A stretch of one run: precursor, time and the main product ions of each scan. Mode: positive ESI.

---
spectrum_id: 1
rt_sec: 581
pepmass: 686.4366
mz: [144.1026, 151.0944, 246.1817, 260.1976, 278.2148, 288.2285, 346.2386, 347.2435, 348.2461, 358.1418, 364.2569, 369.3893, 376.2464, 377.2442, 393.2581, 394.8661, 397.1634, 488.3578, 518.3855, 533.8242, 558.6207, 588.3801, 630.7917, 642.4694, 643.4772, 650.8948, 671.4781, 683.9664]
rel: [12, 8, 9, 11, 7, 7, 14, 8, 11, 7, 10, 7, 100, 40, 7, 7, 8, 8, 10, 7, 7, 9, 8, 27, 10, 8, 7, 7]

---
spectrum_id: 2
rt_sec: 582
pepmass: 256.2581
mz: [109.0989, 113.0627, 150.8203, 151.0746, 178.9856, 188.0965, 195.0995, 202.9811, 213.1464, 215.2028, 226.1385, 234.8224, 237.1124, 237.1877, 245.8463, 254.1732]
rel: [77, 70, 79, 100, 63, 67, 75, 70, 67, 77, 98, 70, 67, 60, 68, 61]

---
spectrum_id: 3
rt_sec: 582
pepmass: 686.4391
mz: [144.1065, 203.0407, 226.9534, 235.1281, 262.2163, 303.2808, 333.1970, 335.2419, 337.2394, 346.2331, 347.2386, 353.2864, 364.2428, 376.2457, 377.2484, 377.7481, 379.1575, 379.2365, 392.2386, 394.2766, 490.3518, 516.3179, 518.3853, 530.3895, 560.3462, 661.9546, 683.9619, 686.4478]
rel: [6, 7, 7, 16, 8, 7, 6, 6, 10, 16, 11, 8, 5, 100, 20, 6, 5, 9, 8, 5, 5, 6, 14, 6, 7, 6, 9, 28]

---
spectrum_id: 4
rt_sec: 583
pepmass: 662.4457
mz: [174.1175, 226.9461, 234.1805, 251.0922, 277.6994, 321.2275, 346.2322, 347.2509, 349.1585, 353.2974, 354.2586, 362.9263, 364.2460, 376.2462, 377.2482, 379.2297, 385.3686, 392.2316, 451.2556, 524.8171, 529.0341, 560.3589, 561.3649, 592.8223, 616.4578, 618.1439, 631.3469, 660.4896]
rel: [38, 47, 49, 39, 46, 34, 49, 66, 55, 37, 85, 38, 49, 99, 100, 46, 43, 48, 45, 40, 35, 81, 34, 39, 49, 42, 40, 37]

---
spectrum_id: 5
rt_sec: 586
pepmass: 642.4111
mz: [121.0199, 142.1230, 155.1058, 171.0788, 205.0819, 226.9472, 258.1837, 297.1593, 306.8926, 334.3203, 336.2483, 378.3167, 392.8628, 399.1484, 471.1039, 473.0969, 503.3590, 569.8100, 573.3455, 575.4348, 599.2428, 607.8731, 621.9390, 631.9309, 639.9213, 639.9717, 640.4471, 642.4193]
rel: [8, 6, 6, 8, 9, 7, 7, 7, 7, 9, 7, 8, 6, 8, 7, 7, 8, 7, 7, 8, 9, 8, 7, 8, 7, 7, 15, 100]

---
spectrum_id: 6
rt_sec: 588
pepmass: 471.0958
mz: [103.9975, 116.0531, 130.0254, 172.1161, 173.1161, 174.1169, 181.1631, 185.0819, 211.2073, 212.2064, 264.9312, 267.0216, 268.0273, 270.0271, 286.0367, 310.8567, 336.9248, 358.0519, 394.2854, 395.1633, 397.6956, 398.1799, 400.8174, 427.3069, 439.1407, 468.2956, 469.3701, 469.5162]
rel: [10, 61, 12, 100, 40, 11, 12, 10, 11, 10, 9, 12, 33, 10, 20, 10, 13, 9, 12, 38, 11, 11, 10, 11, 12, 10, 11, 10]

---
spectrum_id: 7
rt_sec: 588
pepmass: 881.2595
mz: [116.0505, 128.1424, 172.1161, 220.0715, 226.9539, 268.0263, 286.0334, 376.2457, 396.1570, 471.1076, 472.1094, 473.1010, 473.2498, 474.1027, 474.5714, 475.0973, 476.1022, 477.2243, 691.5085]
rel: [7, 7, 26, 5, 9, 8, 7, 4, 4, 100, 44, 95, 5, 9, 4, 21, 9, 6, 4]

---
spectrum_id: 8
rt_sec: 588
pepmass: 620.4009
mz: [140.1160, 161.0796, 212.1995, 234.1833, 262.1363, 263.1249, 305.2048, 323.0204, 337.2683, 341.3341, 360.2511, 363.2149, 363.2605, 363.3136, 378.2520, 378.4030, 411.3174, 419.2386, 541.1662, 544.3704, 545.3734, 609.4119, 610.4209, 617.3481, 617.9338, 618.4321, 618.5256, 620.4101]
rel: [6, 7, 12, 7, 9, 7, 6, 7, 6, 6, 12, 6, 6, 7, 9, 6, 9, 6, 9, 6, 6, 7, 7, 13, 13, 24, 7, 100]

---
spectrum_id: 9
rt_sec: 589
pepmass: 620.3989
mz: [203.0356, 212.1957, 263.1234, 277.1429, 288.7462, 311.2992, 315.2306, 360.2446, 398.8874, 423.2708, 431.9260, 511.3632, 522.6134, 537.5657, 556.7651, 561.4761, 566.9080, 582.4838, 604.4402, 605.4584, 609.4171, 617.4183, 617.9306, 618.4462, 618.5479]
rel: [41, 100, 39, 35, 44, 43, 43, 50, 36, 42, 36, 48, 53, 34, 35, 36, 35, 32, 34, 37, 41, 41, 42, 94, 33]

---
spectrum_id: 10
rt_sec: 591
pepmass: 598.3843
mz: [90.9736, 144.0778, 158.9668, 177.1110, 188.1048, 221.1353, 226.9552, 254.1161, 264.1213, 270.0608, 302.8477, 311.2949, 362.9336, 380.7871, 414.7710, 465.2640, 489.3050, 543.7147, 563.3958, 576.7347, 579.6398, 595.9104, 595.9494, 596.3900, 596.4210, 596.6451]
rel: [55, 57, 47, 54, 58, 45, 100, 40, 44, 46, 42, 40, 42, 55, 48, 43, 48, 42, 52, 51, 43, 31, 40, 31, 74, 35]

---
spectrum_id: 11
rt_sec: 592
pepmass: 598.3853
mz: [144.0729, 158.9591, 212.1999, 226.9469, 303.1903, 348.8050, 350.1966, 359.2757, 393.0836, 428.3743, 430.9031, 438.7681, 552.3571, 554.2111, 556.2371, 580.7704, 587.9172, 595.4240, 595.7397, 595.9116, 596.4200, 596.5931]
rel: [69, 63, 52, 61, 57, 58, 52, 64, 60, 61, 45, 52, 58, 70, 64, 55, 58, 72, 58, 73, 100, 46]

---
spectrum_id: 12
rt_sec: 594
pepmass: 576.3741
mz: [113.0629, 226.9541, 234.1980, 243.1517, 259.1223, 271.8994, 306.8921, 331.1699, 338.2596, 371.1630, 392.2329, 510.8814, 544.4075, 573.2423, 573.3961, 573.8763, 573.9270, 574.4172, 574.5249]
rel: [49, 38, 53, 47, 56, 48, 38, 46, 52, 71, 47, 68, 52, 48, 47, 57, 100, 49, 43]

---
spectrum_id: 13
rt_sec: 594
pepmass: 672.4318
mz: [156.1018, 169.0418, 174.1098, 196.1020, 226.9521, 262.1524, 283.0820, 313.2193, 336.2641, 341.2360, 354.2642, 355.2589, 362.9305, 364.2246, 364.2512, 371.1591, 376.2443, 377.2495, 405.3088, 431.2765, 432.9190, 438.8070, 470.8023, 531.3536, 537.7822, 629.4380, 630.4366, 631.4825]
rel: [9, 8, 7, 8, 13, 7, 7, 8, 8, 9, 22, 13, 14, 8, 9, 9, 100, 15, 8, 8, 8, 8, 8, 7, 8, 34, 22, 8]

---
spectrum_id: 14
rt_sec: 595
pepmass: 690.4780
mz: [337.2343, 346.2359, 347.2432, 348.2494, 376.2478, 377.2504, 378.2542, 379.2320]
rel: [5, 9, 14, 5, 100, 20, 6, 8]

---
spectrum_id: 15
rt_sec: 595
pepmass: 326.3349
mz: [71.8945, 109.1069, 116.1033, 179.9599, 192.8660, 200.2012, 228.8744, 256.2624, 256.3142, 257.2704, 261.9016, 263.8895, 268.8595, 309.3186]
rel: [32, 34, 45, 32, 35, 36, 36, 100, 46, 52, 44, 32, 33, 54]

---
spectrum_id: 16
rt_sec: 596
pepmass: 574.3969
mz: [133.0847, 158.9624, 204.0638, 244.1557, 248.0273, 260.8847, 301.1817, 333.2092, 339.8544, 358.2597, 362.2414, 437.1833, 439.2499, 442.8809, 474.4641, 475.4681, 503.3391, 564.9059, 565.3954]
rel: [100, 84, 75, 78, 71, 65, 82, 76, 87, 98, 64, 64, 67, 76, 64, 62, 87, 69, 51]

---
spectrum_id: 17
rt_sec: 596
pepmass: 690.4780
mz: [150.0872, 183.0648, 190.1170, 192.1363, 235.1302, 235.1850, 262.2099, 347.2418, 348.2473, 376.2468, 377.1956, 377.2489, 378.2542, 379.2344, 518.3708, 644.4870]
rel: [5, 5, 6, 6, 10, 4, 5, 9, 8, 100, 4, 27, 4, 9, 5, 5]

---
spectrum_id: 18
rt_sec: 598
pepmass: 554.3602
mz: [133.0833, 135.1010, 166.0900, 177.1139, 200.9647, 210.1142, 270.3066, 277.1856, 294.9409, 301.2260, 341.3376, 358.2626, 402.2969, 415.2338, 417.7415, 419.8866, 424.3028, 496.1300, 505.2195, 510.4134, 514.7528, 535.5595, 543.3815, 543.9847, 544.4045, 551.3229, 551.8895, 552.3944]
rel: [23, 28, 40, 26, 25, 56, 26, 28, 25, 23, 25, 33, 23, 22, 47, 22, 22, 22, 35, 22, 34, 24, 67, 26, 31, 26, 100, 66]

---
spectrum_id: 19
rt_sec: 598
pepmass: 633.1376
mz: [119.0533, 158.9658, 158.9871, 226.9501, 279.1921, 279.2273, 327.2119, 350.2795, 362.9221, 363.9240, 376.2526, 377.2509, 430.9160, 496.9283, 498.8983, 563.3588, 601.5754, 631.4386, 631.4786]
rel: [34, 39, 39, 51, 44, 24, 31, 25, 54, 24, 100, 65, 32, 30, 40, 31, 30, 41, 23]

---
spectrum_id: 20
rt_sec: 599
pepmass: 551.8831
mz: [115.1058, 188.0996, 226.9508, 310.3409, 353.3183, 354.2712, 355.7768, 502.8781, 506.8582, 543.4277, 543.8859, 544.8670, 548.3431, 549.9102]
rel: [85, 74, 94, 79, 91, 87, 89, 74, 75, 87, 100, 77, 98, 75]

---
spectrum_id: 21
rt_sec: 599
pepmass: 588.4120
mz: [376.2463, 377.2475]
rel: [100, 18]

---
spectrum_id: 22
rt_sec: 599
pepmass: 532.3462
mz: [158.9618, 226.9498, 232.1218, 244.8487, 270.3290, 276.1688, 329.2373, 336.2594, 388.3197, 406.7516, 419.2784, 465.2180, 466.2194, 471.7863, 477.8364, 491.1983, 509.1542, 516.7950, 521.8635, 529.4266, 529.8623, 530.3613, 530.4305, 530.5493]
rel: [35, 70, 45, 47, 36, 36, 41, 48, 38, 47, 53, 100, 24, 38, 40, 44, 39, 35, 91, 38, 40, 35, 35, 34]

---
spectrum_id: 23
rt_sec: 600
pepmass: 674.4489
mz: [167.0830, 211.0593, 217.0989, 233.1539, 235.1243, 236.1357, 263.1614, 276.1985, 292.1680, 319.2168, 322.2010, 334.2100, 335.2216, 351.2137, 360.2576, 366.1965, 374.2245, 376.2445, 376.3053, 376.8202, 377.2467, 378.2473, 379.1982, 606.9562, 629.4343, 630.4397, 672.4747, 674.4573]
rel: [5, 6, 6, 6, 10, 5, 6, 5, 5, 5, 5, 8, 7, 12, 5, 11, 5, 100, 5, 5, 24, 7, 6, 5, 10, 5, 23, 15]

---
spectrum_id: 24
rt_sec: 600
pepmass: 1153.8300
mz: [329.2414, 376.2456, 377.2476, 465.2224, 588.4216, 589.4230, 590.4326, 1153.8447]
rel: [5, 100, 20, 4, 43, 20, 8, 11]

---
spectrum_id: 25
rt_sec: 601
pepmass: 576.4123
mz: [202.0692, 263.1809, 265.1121, 283.9462, 298.3136, 343.1967, 375.2612, 376.2453, 377.2483, 378.2515, 393.3447, 416.1301, 467.2152, 569.3024, 573.2032, 573.4006, 573.4355, 573.5130, 574.3922, 574.4351]
rel: [6, 5, 5, 4, 4, 4, 4, 100, 30, 12, 4, 4, 4, 4, 4, 7, 5, 5, 4, 4]

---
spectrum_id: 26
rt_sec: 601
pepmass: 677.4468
mz: [205.1201, 233.1523, 235.0635, 235.1333, 247.1676, 249.1850, 319.2264, 320.2279, 334.2126, 335.2155, 349.2063, 351.2203, 366.1988, 367.2056, 376.2457, 377.2472, 379.2128, 381.2263, 505.3516, 506.3556, 546.3412, 629.4382, 630.4421, 631.4532, 632.4581, 674.4927, 675.4479, 677.4535]
rel: [17, 17, 8, 20, 11, 11, 10, 9, 100, 24, 10, 12, 26, 13, 79, 44, 10, 8, 9, 10, 11, 15, 11, 17, 9, 14, 12, 44]

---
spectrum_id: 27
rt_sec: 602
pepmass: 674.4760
mz: [137.0604, 199.1767, 203.0464, 205.1171, 235.1291, 247.1668, 249.1832, 263.1938, 265.1640, 319.2235, 321.2415, 333.2072, 334.2096, 335.2137, 348.2530, 352.2338, 360.2505, 366.2007, 376.2450, 376.3376, 377.2483, 379.2086, 381.2224, 431.2817, 432.2849, 447.2476, 505.3474, 672.4766]
rel: [5, 5, 4, 11, 12, 4, 4, 5, 6, 12, 5, 7, 39, 8, 4, 7, 6, 14, 100, 4, 35, 7, 5, 7, 5, 4, 5, 10]

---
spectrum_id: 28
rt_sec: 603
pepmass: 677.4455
mz: [153.0516, 191.1038, 192.1474, 205.1217, 221.1491, 234.1600, 235.1330, 249.1809, 275.1976, 319.2231, 320.2308, 333.2036, 334.2091, 335.2204, 336.2197, 351.2123, 363.2192, 366.2016, 376.2458, 377.2457, 379.2077, 505.3490, 506.3426, 623.3806, 630.6370, 631.4513, 674.4817, 675.4728]
rel: [16, 13, 10, 12, 16, 15, 12, 11, 12, 25, 14, 16, 100, 18, 14, 21, 13, 27, 99, 50, 32, 31, 11, 10, 9, 10, 10, 12]

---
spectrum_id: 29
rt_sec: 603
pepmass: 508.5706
mz: [233.7990, 256.3003, 263.0327, 301.1740, 329.2433, 336.7820, 395.8120, 397.2285, 398.2272, 417.9473, 421.2357, 438.1482, 438.9359, 439.1459, 453.7971, 464.2047, 471.1043, 488.3843, 499.3537, 506.3294, 506.5758]
rel: [87, 100, 93, 98, 87, 91, 82, 93, 82, 84, 69, 84, 78, 89, 80, 78, 78, 100, 73, 100, 82]

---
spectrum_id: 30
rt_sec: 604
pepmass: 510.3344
mz: [184.8895, 200.8855, 226.9553, 242.9280, 254.1416, 285.3096, 303.1424, 306.9070, 331.2455, 371.1702, 373.2080, 423.8844, 441.3325, 442.2236, 469.3043, 471.1040, 472.0938, 476.2931, 492.5488, 500.3635, 507.2298, 508.3620, 508.5794, 508.7003]
rel: [5, 5, 6, 5, 6, 6, 6, 8, 7, 5, 4, 5, 5, 5, 5, 6, 5, 6, 5, 6, 7, 7, 100, 5]

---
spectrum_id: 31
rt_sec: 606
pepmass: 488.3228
mz: [216.9229, 226.9561, 339.1532, 353.8431, 381.2889, 420.2864, 427.1941, 446.9873, 474.4411, 477.3415, 485.3449, 485.8210, 486.5029]
rel: [86, 88, 94, 76, 86, 88, 90, 73, 92, 69, 100, 71, 61]

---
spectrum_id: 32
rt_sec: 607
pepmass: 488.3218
mz: [144.0756, 236.1421, 277.1988, 342.1947, 349.7245, 351.2896, 400.8887, 424.8850, 437.2320, 485.3492, 485.8496, 486.4760]
rel: [62, 56, 68, 100, 92, 58, 49, 70, 49, 86, 63, 51]

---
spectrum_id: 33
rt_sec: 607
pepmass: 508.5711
mz: [226.9516, 270.2999, 306.8916, 384.2832, 395.2222, 441.3341, 442.3409, 472.0983, 474.8093, 481.2541, 486.2270]
rel: [64, 82, 84, 84, 84, 76, 96, 84, 100, 100, 91]

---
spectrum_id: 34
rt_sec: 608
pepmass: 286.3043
mz: [181.1975, 192.8652, 217.1019, 217.8827, 218.1736, 220.9352, 243.8904, 247.1839, 247.8822, 268.3040, 269.2208, 284.2939, 284.3332]
rel: [43, 46, 41, 66, 40, 42, 100, 79, 44, 49, 46, 46, 71]

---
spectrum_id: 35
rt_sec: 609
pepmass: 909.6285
mz: [121.0879, 158.9654, 169.0285, 216.9348, 226.9515, 227.9530, 294.9541, 295.0704, 309.8918, 336.9204, 362.9252, 363.1648, 428.1647, 443.0230, 475.3120, 566.8829, 573.2792, 573.7511, 634.8726, 638.8096, 659.9335, 660.7313, 702.8773, 719.8718, 757.3273, 770.8494, 776.1478, 863.2630]
rel: [19, 44, 19, 18, 100, 24, 29, 18, 19, 22, 56, 21, 19, 22, 21, 21, 19, 19, 24, 23, 18, 18, 25, 18, 19, 35, 25, 22]

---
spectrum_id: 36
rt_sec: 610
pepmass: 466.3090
mz: [133.0865, 158.9594, 173.0109, 226.9582, 235.1368, 263.1519, 264.9243, 279.1805, 329.1783, 329.2366, 330.2465, 332.8159, 332.9902, 341.1938, 347.2165, 352.8080, 353.7932, 388.3201, 400.7372, 400.8134, 419.2502, 421.1310, 423.7819, 455.3150, 455.8205, 456.3348, 464.3028]
rel: [63, 60, 70, 68, 65, 60, 60, 60, 76, 100, 90, 71, 63, 59, 62, 70, 62, 60, 59, 48, 60, 60, 59, 63, 60, 62, 46]

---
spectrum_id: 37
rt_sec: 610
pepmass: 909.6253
mz: [158.9622, 192.1335, 199.1599, 226.9511, 242.9249, 294.9368, 299.2185, 338.1785, 362.9267, 371.0973, 430.9267, 472.9071, 634.8608, 635.8705, 678.2513, 702.8504, 771.8624, 785.6815, 838.8167, 839.8287]
rel: [47, 28, 29, 100, 28, 28, 34, 33, 19, 28, 20, 27, 46, 28, 32, 21, 29, 28, 17, 29]

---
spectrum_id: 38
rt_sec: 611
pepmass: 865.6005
mz: [158.9585, 223.0071, 226.9508, 252.8742, 278.1740, 376.2427, 388.8383, 389.8633, 422.8691, 460.7549, 592.8083, 660.7988, 702.8563, 708.8506, 729.4636, 756.5016, 811.8893, 817.3883, 861.5109]
rel: [37, 40, 100, 74, 36, 36, 34, 35, 40, 37, 31, 44, 38, 37, 36, 36, 34, 37, 38]

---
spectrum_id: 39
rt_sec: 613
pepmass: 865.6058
mz: [210.1848, 222.9422, 226.9520, 262.9235, 281.1802, 285.0818, 286.0303, 306.9008, 320.8638, 376.2439, 385.1781, 430.9181, 522.5910, 524.8481, 545.8209, 547.1749, 566.8735, 592.8603, 593.8203, 660.8040, 696.5167, 713.8047, 788.7327, 794.8260, 807.9994, 842.4575, 861.4833, 863.9211]
rel: [67, 71, 72, 64, 74, 98, 60, 74, 71, 64, 64, 43, 71, 45, 74, 62, 66, 66, 69, 100, 66, 83, 72, 74, 60, 62, 67, 90]

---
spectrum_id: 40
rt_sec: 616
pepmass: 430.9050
mz: [86.0514, 120.0522, 146.1183, 158.9653, 175.1092, 200.9506, 226.9504, 227.9580, 228.9582, 235.1279, 268.1252, 317.8365, 320.8811, 362.9281, 363.2164, 412.3512, 427.2846, 428.2245, 429.2617, 429.3120]
rel: [6, 6, 7, 16, 6, 6, 100, 10, 6, 6, 6, 5, 5, 11, 9, 6, 5, 5, 5, 9]

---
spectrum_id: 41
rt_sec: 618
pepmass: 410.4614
mz: [171.0038, 189.0153, 256.2755, 301.1419, 301.1777, 335.1152, 371.1617, 392.9744, 408.8427]
rel: [52, 54, 56, 100, 58, 44, 46, 56, 46]

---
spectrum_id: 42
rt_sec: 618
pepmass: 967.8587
mz: [226.9486, 348.9103, 352.7950, 362.9229, 364.9163, 376.2514, 406.1347, 411.1559, 430.9181, 450.4321, 494.5649, 495.2967, 495.5712, 496.1436, 496.2924, 496.3214, 496.5736, 498.9183, 502.8427, 534.8969, 594.8385, 641.2885, 658.5807, 669.4022, 694.8328, 722.1074, 775.5563, 789.4753]
rel: [18, 7, 7, 8, 9, 7, 7, 7, 8, 8, 100, 40, 29, 7, 8, 7, 15, 8, 7, 8, 7, 7, 7, 8, 7, 8, 8, 7]

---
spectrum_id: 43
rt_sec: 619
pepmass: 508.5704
mz: [136.0862, 226.9528, 256.3084, 285.3371, 301.1526, 301.1987, 306.8948, 333.8050, 334.2379, 343.2603, 347.7812, 371.1615, 378.8603, 381.3243, 396.1414, 413.2661, 439.1536, 461.1915, 471.1029, 492.5654, 505.3366, 506.4041]
rel: [39, 86, 47, 35, 40, 54, 24, 41, 37, 35, 35, 26, 36, 39, 47, 100, 40, 48, 29, 45, 45, 61]

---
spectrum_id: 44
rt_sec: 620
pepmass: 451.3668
mz: [199.0593, 256.9197, 413.2692, 449.2949, 449.3348]
rel: [64, 64, 100, 85, 59]

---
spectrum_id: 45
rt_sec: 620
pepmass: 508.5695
mz: [190.8999, 226.9508, 270.3166, 315.2799, 333.7248, 389.3215, 442.8690, 464.3124, 471.1220, 475.7992, 489.8110, 505.8195, 506.3649, 506.5841]
rel: [64, 56, 100, 62, 59, 67, 64, 69, 74, 57, 66, 75, 57, 64]

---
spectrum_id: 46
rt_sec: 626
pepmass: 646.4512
mz: [122.8426, 140.1080, 141.1171, 153.8080, 158.1176, 197.9884, 213.2027, 226.9507, 234.1850, 242.9385, 259.8477, 277.1707, 282.2029, 294.9385, 306.9019, 309.2084, 320.8679, 338.2820, 360.2544, 361.2561, 377.2419, 378.2630, 379.2680, 415.2880, 484.2866, 572.3948, 582.8817, 644.4342]
rel: [6, 37, 6, 9, 32, 6, 6, 18, 9, 8, 6, 7, 6, 6, 6, 8, 7, 11, 100, 24, 7, 17, 8, 6, 6, 11, 6, 10]

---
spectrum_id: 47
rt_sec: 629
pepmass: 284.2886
mz: [54.0156, 99.9676, 134.8327, 135.0570, 161.1325, 173.1183, 204.9769, 212.8562, 216.9299, 220.8781, 232.8687, 239.8882, 242.0665, 243.8802, 245.8779, 262.8874, 266.2781, 282.2753]
rel: [49, 52, 57, 47, 43, 48, 48, 46, 58, 62, 48, 65, 47, 51, 89, 59, 100, 74]

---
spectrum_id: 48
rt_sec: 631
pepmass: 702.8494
mz: [100.0749, 158.9635, 212.2000, 224.1494, 226.9506, 228.9553, 242.9401, 263.1645, 269.9592, 290.1709, 294.9332, 359.2272, 362.9253, 376.2478, 392.2437, 413.2641, 430.9136, 498.9017, 499.8954, 518.9825, 566.8887, 567.8889, 598.8921, 609.1301, 634.8817, 637.3763, 683.4542, 700.5275]
rel: [6, 15, 7, 6, 72, 7, 6, 7, 11, 6, 21, 8, 41, 11, 8, 6, 100, 39, 7, 8, 12, 14, 6, 7, 7, 7, 7, 10]

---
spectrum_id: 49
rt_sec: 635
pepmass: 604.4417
mz: [140.1089, 156.1042, 174.1150, 234.1779, 243.0771, 277.1392, 301.1775, 317.9038, 330.2503, 371.1628, 376.2462, 377.2489, 378.2651, 393.2579, 394.2599, 401.9536, 404.9159, 465.2345, 480.5341, 489.2513, 489.3438, 527.5292, 566.9120, 599.0980, 599.8387, 601.4606, 602.4362, 602.4759]
rel: [6, 5, 6, 12, 5, 6, 6, 6, 6, 6, 100, 28, 5, 14, 5, 6, 7, 6, 6, 6, 5, 5, 7, 5, 6, 15, 7, 10]

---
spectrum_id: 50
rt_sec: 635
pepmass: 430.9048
mz: [109.1004, 131.0783, 133.1073, 149.1338, 158.9671, 159.1140, 162.1345, 172.1247, 175.1221, 176.1167, 183.1212, 185.1413, 186.1376, 211.1522, 226.9512, 229.1901, 252.1405, 275.2571, 299.2807, 309.2548, 327.2983, 383.3638, 385.3546, 393.3542, 401.4031, 411.3605, 428.3050, 429.3716]
rel: [8, 7, 7, 7, 24, 7, 7, 8, 10, 9, 8, 7, 9, 7, 100, 7, 7, 7, 7, 7, 7, 19, 11, 13, 9, 33, 9, 16]

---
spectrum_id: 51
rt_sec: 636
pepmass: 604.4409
mz: [130.1571, 141.9312, 166.0944, 174.1124, 226.9529, 234.1810, 244.9427, 249.8923, 276.9373, 330.9888, 362.9243, 376.2443, 377.2490, 382.3741, 395.2819, 428.9196, 436.9537, 439.1907, 468.3912, 471.1133, 489.2869, 491.3450, 537.2285, 538.7750, 540.3516, 567.1920, 602.4722, 602.6355]
rel: [8, 11, 8, 8, 32, 17, 9, 9, 7, 8, 13, 100, 46, 8, 9, 8, 9, 9, 8, 7, 10, 8, 8, 9, 11, 7, 12, 9]

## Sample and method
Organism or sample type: Cyanobacteria
Mass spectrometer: maXis
Preparation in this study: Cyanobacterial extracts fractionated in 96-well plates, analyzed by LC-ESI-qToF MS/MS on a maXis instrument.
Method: LC-ESI-qToF MS/MS, maXis
Data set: Cyanobacteria
